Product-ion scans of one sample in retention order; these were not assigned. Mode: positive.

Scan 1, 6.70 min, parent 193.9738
# Ion m/z  Height
135.044  100.0
58.066  25.1
107.049  18.4
170.958  3.4
176.071  3.0

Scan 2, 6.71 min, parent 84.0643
# Ion m/z  Height
56.050  100.0

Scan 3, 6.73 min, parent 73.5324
# Ion m/z  Height
56.050  100.0
70.606  56.2
57.034  23.8
70.603  19.9
58.475  16.4
50.571  14.8

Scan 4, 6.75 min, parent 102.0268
# Ion m/z  Height
56.965  100.0
79.018  45.1
88.024  21.0
70.013  11.0

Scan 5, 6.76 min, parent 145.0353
# Ion m/z  Height
122.019  100.0
121.966  38.7
145.035  24.4
62.930  15.6
97.008  10.8
78.997  7.6
103.956  4.9
104.009  4.8
60.987  4.6
140.029  3.5
84.960  3.4

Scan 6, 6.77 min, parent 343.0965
# Ion m/z  Height
297.064  100.0
253.074  74.4
56.965  67.6
279.053  55.4
149.049  34.6
271.085  34.1
105.034  31.4
197.012  29.8
320.080  25.8
163.075  23.5
302.069  23.2
276.090  16.9
131.038  16.5
235.063  14.9
129.022  11.9
215.022  11.2
147.033  9.7
261.043  8.8

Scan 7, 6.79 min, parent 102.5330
# Ion m/z  Height
56.965  100.0
79.018  34.5
88.024  18.3
70.013  13.6

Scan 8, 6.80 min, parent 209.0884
# Ion m/z  Height
84.960  100.0
125.986  17.4
143.997  14.1
85.964  13.1
102.971  11.4
56.966  8.7
145.000  7.9
57.071  4.5
167.013  4.1

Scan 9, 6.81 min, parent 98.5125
# Ion m/z  Height
56.965  100.0
57.045  3.8
70.992  3.4

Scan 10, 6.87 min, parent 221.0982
# Ion m/z  Height
57.071  100.0
56.965  69.6
90.977  37.1
149.048  26.1
197.012  24.8
131.038  12.3
179.001  9.2
130.010  8.6
147.033  7.7
58.074  7.0
129.022  6.1
215.022  5.7
144.021  5.5
121.005  5.5
153.026  5.4
174.985  5.0
172.064  4.6
167.059  4.4

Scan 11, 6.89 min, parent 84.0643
# Ion m/z  Height
56.050  100.0

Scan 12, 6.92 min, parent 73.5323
# Ion m/z  Height
56.050  100.0
69.706  76.0
69.710  55.0
57.034  16.3
61.867  13.9
57.363  11.6

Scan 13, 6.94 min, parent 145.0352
# Ion m/z  Height
122.019  100.0
121.966  54.0
145.035  28.2
62.930  20.9
97.008  11.2
78.998  7.3
103.956  5.7
84.960  5.2

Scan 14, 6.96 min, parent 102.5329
# Ion m/z  Height
56.965  100.0
79.018  38.3
88.023  20.6
70.013  13.1

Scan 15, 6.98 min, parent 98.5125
# Ion m/z  Height
56.965  100.0
57.045  9.0
70.066  3.6

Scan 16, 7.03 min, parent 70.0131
# Ion m/z  Height
50.723  100.0
63.153  95.2

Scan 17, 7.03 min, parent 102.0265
# Ion m/z  Height
56.965  100.0
79.018  45.3
88.024  25.3
70.013  11.2

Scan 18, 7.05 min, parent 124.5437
# Ion m/z  Height
83.061  100.0
84.056  28.4
107.061  25.8
84.045  11.0

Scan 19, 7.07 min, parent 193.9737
# Ion m/z  Height
135.044  100.0
58.066  25.8
107.049  18.4
176.071  3.5
170.958  3.3

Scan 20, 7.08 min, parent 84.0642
# Ion m/z  Height
56.050  100.0
61.082  6.7

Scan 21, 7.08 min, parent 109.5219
# Ion m/z  Height
87.004  100.0
77.999  13.2
96.010  10.9
86.007  5.6
69.045  3.9
72.938  3.9

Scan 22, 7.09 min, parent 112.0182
# Ion m/z  Height
89.002  100.0
98.007  44.0
77.013  24.1
56.965  19.5
100.029  8.9
112.018  7.1
61.040  7.0
68.008  6.6
95.024  6.1
70.066  4.5
95.111  4.3
100.012  4.2

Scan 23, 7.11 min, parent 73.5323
# Ion m/z  Height
56.050  100.0
57.034  31.6

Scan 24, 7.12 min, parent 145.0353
# Ion m/z  Height
122.019  100.0
121.966  92.6
62.930  34.1
145.035  25.3
97.008  14.6
103.956  11.3
84.960  8.0
60.987  3.2

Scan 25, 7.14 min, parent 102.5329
# Ion m/z  Height
56.965  100.0
79.018  43.9
88.023  18.9
70.013  11.7

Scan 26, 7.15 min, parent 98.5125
# Ion m/z  Height
56.965  100.0
57.045  13.6

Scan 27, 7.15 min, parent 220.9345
# Ion m/z  Height
90.977  100.0
174.985  12.3
57.071  10.5

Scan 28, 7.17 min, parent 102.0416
# Ion m/z  Height
56.965  100.0
79.018  50.0
88.023  22.4
70.013  10.7

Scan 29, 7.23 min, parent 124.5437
# Ion m/z  Height
83.061  100.0
107.061  33.7
84.056  28.5
84.045  14.6

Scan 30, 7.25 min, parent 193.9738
# Ion m/z  Height
135.044  100.0
58.066  23.2
107.049  17.8
176.070  3.1

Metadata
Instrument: Q Exactive Plus
Study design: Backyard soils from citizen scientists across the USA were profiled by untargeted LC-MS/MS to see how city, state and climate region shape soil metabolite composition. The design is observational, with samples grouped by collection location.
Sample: setting: city: Blue Springs; extract: methanol/dichloromethane/ethyl acetate/acetonitrile 1:1:1:1; material: backyard soil; method: C18 reverse phase, positive mode, Q Exactive Plus; state: MO
Title: Universtiy of Oklahoma USA soils 2019
Tags: soil, citizen science
Repository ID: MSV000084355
